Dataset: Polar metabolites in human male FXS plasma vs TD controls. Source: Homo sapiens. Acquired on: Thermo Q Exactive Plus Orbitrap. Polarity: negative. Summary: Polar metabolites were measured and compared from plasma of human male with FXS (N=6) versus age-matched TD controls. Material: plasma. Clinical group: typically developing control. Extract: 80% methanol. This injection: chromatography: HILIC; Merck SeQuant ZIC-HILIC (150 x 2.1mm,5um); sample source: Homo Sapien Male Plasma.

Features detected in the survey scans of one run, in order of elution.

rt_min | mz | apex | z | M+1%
5.14 | 257.116 | 1.1e5 | - | -
5.14 | 215.093 | 1.0e5 | - | -
5.14 | 172.051 | 1.0e5 | - | -
5.14 | 103.998 | 9.4e4 | - | -
5.14 | 189.089 | 9.0e4 | - | -
5.14 | 282.111 | 8.8e4 | - | -
5.14 | 271.095 | 7.5e4 | - | -
5.14 | 357.083 | 6.8e4 | - | -
5.16 | 186.045 | 4.0e5 | - | -
5.16 | 84.008 | 2.5e5 | - | -
5.16 | 212.057 | 1.3e5 | - | -
5.16 | 213.078 | 1.3e5 | - | -
5.16 | 136.039 | 1.1e5 | - | -
5.16 | 146.060 | 8.6e4 | - | -
5.16 | 162.041 | 7.9e4 | - | -
5.17 | 221.012 | 2.9e5 | - | -
5.19 | 131.090 | 8.1e5 | - | -
5.19 | 91.027 | 5.8e5 | - | -
5.19 | 207.077 | 1.3e5 | - | -
5.19 | 141.066 | 9.7e4 | - | -
5.19 | 134.972 | 9.1e4 | - | -
5.19 | 165.066 | 8.6e4 | - | -
5.21 | 89.026 | 5.1e5 | - | -
5.21 | 267.110 | 2.4e5 | - | -
5.21 | 190.050 | 1.4e5 | - | -
5.21 | 136.998 | 1.1e5 | - | -
5.21 | 89.036 | 8.4e4 | - | -
5.24 | 144.045 | 1.9e5 | - | -
5.24 | 89.032 | 1.7e5 | - | -
5.24 | 283.164 | 1.5e5 | 1 | 14
5.24 | 137.023 | 9.6e4 | - | -
5.26 | 73.028 | 6.9e5 | - | -
5.26 | 118.003 | 1.6e5 | - | -
5.26 | 197.083 | 1.2e5 | - | -
5.26 | 89.028 | 1.1e5 | - | -
5.26 | 121.003 | 1.0e5 | - | -
5.26 | 147.055 | 9.2e4 | - | -
5.26 | 95.013 | 9.1e4 | - | -
5.26 | 187.098 | 6.8e4 | - | -
5.28 | 90.008 | 8.0e5 | - | -
